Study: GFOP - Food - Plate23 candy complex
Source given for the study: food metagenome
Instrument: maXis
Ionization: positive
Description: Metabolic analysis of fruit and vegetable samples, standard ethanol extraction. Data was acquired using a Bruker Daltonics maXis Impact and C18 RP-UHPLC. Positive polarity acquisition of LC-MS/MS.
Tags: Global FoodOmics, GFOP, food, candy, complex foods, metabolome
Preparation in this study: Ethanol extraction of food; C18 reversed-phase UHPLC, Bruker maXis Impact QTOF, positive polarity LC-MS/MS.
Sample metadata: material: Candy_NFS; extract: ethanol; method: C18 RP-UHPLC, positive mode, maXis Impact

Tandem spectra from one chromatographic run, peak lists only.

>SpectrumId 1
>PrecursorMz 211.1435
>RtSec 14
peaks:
84.9586,1.000
102.9690,0.187
112.9209,0.067
120.9798,0.068
125.9843,0.082
130.9314,0.110
140.9162,0.133
143.9949,0.076
148.9410,0.037
158.9004,0.021
158.9263,0.433
176.9360,0.200
186.9174,0.030
194.9473,0.117
204.9310,0.022
//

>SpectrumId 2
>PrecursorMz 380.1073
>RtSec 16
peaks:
98.9739,0.049
140.0218,0.102
146.0216,0.090
149.0274,0.104
152.0225,0.127
155.0274,0.205
158.9955,0.225
161.0273,0.304
164.0325,0.061
170.0325,0.290
170.9954,0.056
177.0061,0.176
182.0328,0.173
182.9952,0.050
189.0061,0.078
191.0380,0.708
200.0433,1.000
201.0064,0.092
203.0517,0.227
209.0484,0.169
219.0164,0.212
290.0746,0.057
//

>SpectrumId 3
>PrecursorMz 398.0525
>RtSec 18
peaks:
134.0042,0.110
143.0072,0.383
144.0056,0.113
153.0116,0.315
156.9980,0.158
166.0015,0.353
168.0000,0.156
176.0142,0.221
177.0042,0.157
180.0002,0.093
189.0042,1.000
191.0021,0.146
198.0090,0.200
200.0069,0.107
203.0506,0.094
206.0255,0.111
212.0068,0.413
215.0154,0.433
216.0184,0.148
221.0104,0.214
248.9908,0.103
266.9992,0.121
//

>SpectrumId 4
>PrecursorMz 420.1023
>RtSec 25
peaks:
85.0273,0.206
97.0270,0.054
109.0271,0.061
115.0361,0.030
127.0375,0.184
128.0401,0.024
145.0484,0.356
146.0519,0.037
149.0255,0.027
163.0586,0.256
164.0625,0.026
184.0478,0.041
209.1003,0.035
215.0155,0.343
220.0414,0.024
228.0750,0.030
229.0295,0.034
231.0828,1.000
232.0852,0.045
265.0568,0.023
283.0660,0.022
//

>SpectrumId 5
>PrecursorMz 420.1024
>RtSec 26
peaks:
85.0266,0.061
97.0281,0.020
127.0377,0.073
145.0475,0.095
149.0267,0.031
153.0148,0.022
163.0593,0.086
183.0210,0.028
188.0306,0.024
215.0154,0.457
220.0389,0.021
228.0738,0.023
229.0308,0.708
230.0336,0.053
231.0828,1.000
232.0877,0.080
243.0418,0.024
265.0565,0.027
//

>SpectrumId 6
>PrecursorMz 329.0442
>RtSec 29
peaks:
118.0088,0.359
120.0064,0.318
127.0141,0.490
129.0129,0.373
140.9848,0.232
141.0120,0.597
144.0055,0.250
150.0164,1.000
151.0154,0.252
153.0115,0.379
156.9959,0.242
158.9949,0.325
160.0190,0.221
164.0049,0.234
166.0006,0.493
173.0101,0.460
175.0066,0.396
177.0064,0.257
196.0121,0.872
203.0197,0.247
205.0167,0.266
226.0226,0.347
//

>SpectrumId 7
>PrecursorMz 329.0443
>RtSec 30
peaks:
111.0018,0.273
118.0085,0.312
120.0066,0.313
127.0137,0.279
129.0128,0.329
132.0072,0.192
139.0030,0.179
141.0117,0.696
150.0164,1.000
151.0165,0.206
153.0111,0.383
156.9957,0.187
158.9953,0.282
160.0206,0.183
164.0029,0.244
166.0016,0.399
173.0095,0.445
175.0071,0.335
177.0050,0.309
196.0114,0.652
205.0160,0.243
226.0227,0.250
//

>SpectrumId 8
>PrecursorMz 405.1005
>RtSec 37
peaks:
203.0507,0.045
207.0231,0.054
215.0155,1.000
229.0320,0.106
243.0518,0.048
247.0365,0.051
345.0845,0.042
359.0958,0.127
405.0995,0.323
//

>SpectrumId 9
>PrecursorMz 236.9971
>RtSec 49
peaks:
68.9965,0.027
87.0086,0.028
98.0119,0.074
101.9978,0.030
105.0178,0.030
111.0070,0.242
115.0032,0.027
115.0370,0.278
120.0041,0.072
122.0035,0.028
129.0156,0.266
133.0163,0.038
133.0490,0.283
134.0030,0.043
134.0520,0.034
138.9990,0.061
157.0210,0.042
157.0483,1.000
158.0522,0.053
158.9985,0.033
//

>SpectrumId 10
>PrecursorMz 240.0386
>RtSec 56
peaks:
68.9965,0.043
98.0126,0.040
101.9956,0.034
107.0166,0.055
111.0053,0.506
115.0036,0.054
115.0374,0.058
120.0062,0.134
129.0170,0.195
133.0486,0.071
134.0036,0.051
139.0009,1.000
140.0042,0.057
140.9851,0.034
143.0029,0.034
157.0113,0.102
157.0477,0.161
158.9950,0.073
168.9811,0.035
184.9752,0.040
185.0435,0.039
186.9905,0.042
//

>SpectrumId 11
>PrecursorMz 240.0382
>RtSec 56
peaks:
68.9967,0.090
98.0131,0.086
101.9968,0.157
107.0165,0.045
111.0045,0.677
115.0051,0.072
115.0380,0.089
120.0065,0.321
124.9893,0.043
129.0171,0.214
133.0503,0.048
134.0046,0.051
139.0013,1.000
140.9842,0.048
157.0115,0.139
157.0483,0.149
158.9960,0.100
177.0088,0.053
185.0440,0.052
186.9906,0.057
202.9869,0.046
205.0031,0.045
//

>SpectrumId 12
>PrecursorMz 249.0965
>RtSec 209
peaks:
111.0058,0.400
115.0378,0.031
129.0169,0.043
133.0457,0.087
139.0012,1.000
140.0042,0.090
157.0127,0.117
157.0474,0.140
185.0421,0.063
//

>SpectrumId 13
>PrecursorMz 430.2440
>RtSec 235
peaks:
81.0674,0.056
99.0435,0.079
102.0867,0.046
115.0375,0.129
123.1161,0.124
159.0636,0.385
160.0689,0.050
216.1216,1.000
217.1276,0.090
242.1392,0.082
430.2443,0.161
//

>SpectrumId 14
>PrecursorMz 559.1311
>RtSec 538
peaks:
207.0274,0.020
223.0612,0.077
224.0670,0.069
225.0592,0.088
226.0387,0.026
227.0398,0.035
283.0542,0.025
285.0112,0.028
286.0082,0.024
287.0072,0.051
288.0058,0.022
299.0632,0.054
300.0638,0.059
301.0581,0.108
302.0639,0.049
355.0677,0.067
356.0708,0.043
357.0676,0.162
358.0641,0.053
373.0978,0.030
559.1315,1.000
//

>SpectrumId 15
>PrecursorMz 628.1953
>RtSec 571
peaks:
149.0432,0.069
223.0626,0.601
224.0624,0.112
225.0426,0.275
266.9983,0.079
281.0501,0.138
285.0082,0.351
286.0069,0.091
297.0819,0.095
299.0605,0.506
300.0620,0.110
301.0584,0.081
341.0149,0.083
355.0695,1.000
356.0707,0.339
357.0682,0.234
359.0273,0.286
360.0261,0.084
371.1016,0.247
372.1001,0.088
373.0919,0.094
429.0870,0.117
//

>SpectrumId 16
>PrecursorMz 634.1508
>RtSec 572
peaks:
223.0617,0.046
224.0628,0.038
225.0578,0.055
226.0450,0.027
283.0510,0.039
285.0085,0.037
286.0078,0.036
287.0049,0.045
299.0618,0.040
300.0593,0.042
301.0626,0.065
302.0603,0.025
303.0530,0.026
355.0695,0.032
356.0711,0.061
357.0684,0.111
358.0644,0.106
359.0651,0.026
361.0263,0.035
362.0306,0.032
373.1032,0.026
634.1516,1.000
//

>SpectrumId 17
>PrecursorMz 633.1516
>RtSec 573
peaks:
223.0623,0.106
224.0666,0.036
225.0437,0.099
226.0415,0.047
227.0412,0.051
268.9986,0.032
285.0092,0.077
286.0089,0.048
287.0063,0.073
299.0609,0.128
300.0619,0.043
301.0618,0.108
302.0614,0.040
355.0688,0.109
356.0712,0.146
357.0664,0.241
358.0674,0.074
359.0277,0.055
360.0290,0.031
361.0274,0.087
373.0964,0.040
633.1498,1.000
//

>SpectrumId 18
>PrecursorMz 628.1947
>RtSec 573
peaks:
167.0540,0.091
207.0304,0.068
223.0624,0.654
224.0629,0.117
225.0412,0.281
266.9967,0.117
281.0514,0.121
285.0099,0.438
286.0086,0.094
299.0611,0.538
300.0614,0.200
301.0590,0.130
341.0170,0.077
355.0675,1.000
356.0705,0.507
357.0692,0.301
359.0263,0.312
360.0322,0.088
371.1015,0.253
372.0995,0.086
373.0867,0.075
429.0880,0.117
//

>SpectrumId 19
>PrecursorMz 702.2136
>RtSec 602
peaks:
149.0435,0.076
223.0627,0.461
224.0628,0.130
225.0416,0.129
281.0504,0.107
285.0087,0.230
286.0093,0.082
297.0798,0.091
299.0601,0.434
300.0604,0.125
341.0161,0.085
355.0690,1.000
356.0707,0.370
357.0679,0.156
359.0283,0.392
360.0255,0.102
361.0264,0.073
371.1007,0.232
372.1018,0.093
373.0815,0.062
429.0900,0.191
430.0866,0.079
//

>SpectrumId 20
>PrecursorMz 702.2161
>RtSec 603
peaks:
167.0557,0.085
223.0640,0.218
225.0412,0.203
266.9994,0.078
281.0493,0.113
285.0100,0.315
286.0087,0.080
297.0841,0.086
299.0621,0.476
300.0602,0.124
341.0180,0.080
355.0694,1.000
356.0706,0.319
357.0651,0.147
359.0258,0.309
360.0306,0.104
371.1032,0.155
429.0898,0.181
430.0909,0.096
601.5140,0.288
602.5306,0.157
603.5298,0.179
//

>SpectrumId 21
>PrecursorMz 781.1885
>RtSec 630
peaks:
184.0723,0.739
223.0656,0.091
225.0563,0.046
285.0078,0.061
286.0065,0.033
299.0599,0.097
300.0652,0.056
301.0612,0.042
355.0704,0.159
356.0709,0.143
357.0665,0.169
358.0674,0.043
359.0303,0.063
360.0275,0.046
361.0281,0.061
371.0994,0.060
372.1025,0.054
373.0943,0.042
374.0984,0.030
429.0884,0.032
431.0864,0.050
781.1892,1.000
//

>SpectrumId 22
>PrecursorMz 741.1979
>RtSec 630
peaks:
147.0657,0.138
149.0425,0.305
167.0550,0.341
221.0824,0.099
225.0403,0.295
239.0933,0.309
281.0501,0.216
285.0107,0.110
299.0605,1.000
300.0568,0.230
301.0598,0.168
341.0188,0.217
344.9730,0.144
355.0692,0.189
359.0284,0.556
360.0289,0.195
361.0304,0.093
415.0359,0.248
416.0386,0.135
429.0910,0.131
431.0897,0.080
603.5274,0.124
//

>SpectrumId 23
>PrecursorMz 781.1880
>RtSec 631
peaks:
184.0723,1.000
185.0773,0.042
223.0618,0.027
224.0633,0.029
284.8130,0.022
299.0641,0.037
300.0666,0.021
301.0596,0.029
355.0710,0.083
356.0687,0.046
357.0649,0.101
359.0276,0.025
360.0258,0.024
361.0271,0.030
371.1039,0.023
373.0974,0.021
781.1918,0.561
//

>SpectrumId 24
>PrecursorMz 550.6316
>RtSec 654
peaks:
215.0137,0.103
550.6282,1.000
//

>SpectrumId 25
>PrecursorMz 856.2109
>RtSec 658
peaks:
190.9026,0.070
223.0648,0.070
225.0392,0.063
283.0173,0.090
299.0574,0.151
301.0611,0.076
355.0712,0.205
356.0695,0.189
357.0668,0.431
358.0649,0.192
359.0321,0.089
360.0321,0.129
361.0243,0.157
372.1077,0.089
373.0976,0.186
375.0758,0.079
577.5339,0.078
856.2101,1.000
//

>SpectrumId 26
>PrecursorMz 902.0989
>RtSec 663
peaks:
707.4540,0.040
765.5010,0.029
878.5915,0.031
879.0991,0.041
902.0999,1.000
//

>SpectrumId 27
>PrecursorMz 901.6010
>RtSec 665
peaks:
475.2878,0.055
649.4144,0.050
901.5956,1.000
//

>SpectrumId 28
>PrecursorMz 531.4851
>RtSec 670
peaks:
426.7950,0.048
529.3683,0.060
531.4845,1.000
//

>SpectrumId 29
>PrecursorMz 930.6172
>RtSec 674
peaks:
417.2504,0.028
475.2891,0.024
591.3705,0.030
649.4144,0.024
707.4354,0.030
765.4998,0.032
930.6194,1.000
//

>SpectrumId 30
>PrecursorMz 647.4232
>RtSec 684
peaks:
510.3193,0.072
632.4205,0.103
647.4207,1.000
//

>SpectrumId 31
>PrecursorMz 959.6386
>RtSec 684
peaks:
87.0446,0.033
157.1156,0.038
475.2861,0.040
591.3690,0.036
959.6386,1.000
//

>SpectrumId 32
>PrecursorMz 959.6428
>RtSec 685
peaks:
200.1173,0.035
765.5084,0.047
881.6330,0.039
957.1624,0.032
957.6674,0.036
959.6440,1.000
//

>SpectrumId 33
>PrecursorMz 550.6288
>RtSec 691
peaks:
298.3462,0.043
550.6284,1.000
//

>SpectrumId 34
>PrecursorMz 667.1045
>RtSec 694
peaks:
475.2930,0.056
651.4286,0.057
651.7704,0.075
667.1028,1.000
//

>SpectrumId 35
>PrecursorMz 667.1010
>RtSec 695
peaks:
394.2517,0.051
475.2882,0.045
651.4372,0.058
652.1032,0.064
665.4379,0.048
667.1054,1.000
//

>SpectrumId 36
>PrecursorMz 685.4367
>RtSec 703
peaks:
683.4374,0.038
685.4335,1.000
//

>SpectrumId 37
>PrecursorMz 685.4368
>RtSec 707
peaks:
685.4363,1.000
//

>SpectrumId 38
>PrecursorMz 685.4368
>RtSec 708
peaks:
685.2842,0.006
685.4361,1.000
//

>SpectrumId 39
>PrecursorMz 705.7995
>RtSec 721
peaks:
452.7868,0.039
481.3125,0.069
607.3939,0.033
690.1271,0.055
690.4685,0.037
690.7908,0.039
705.8001,1.000
//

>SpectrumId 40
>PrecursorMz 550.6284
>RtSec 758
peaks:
550.6286,1.000
//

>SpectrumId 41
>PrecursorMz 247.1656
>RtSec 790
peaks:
83.0588,0.045
107.0592,0.058
124.0854,1.000
125.0882,0.084
148.0857,0.275
149.0895,0.024
165.1135,0.112
189.1105,0.044
206.1389,0.025
//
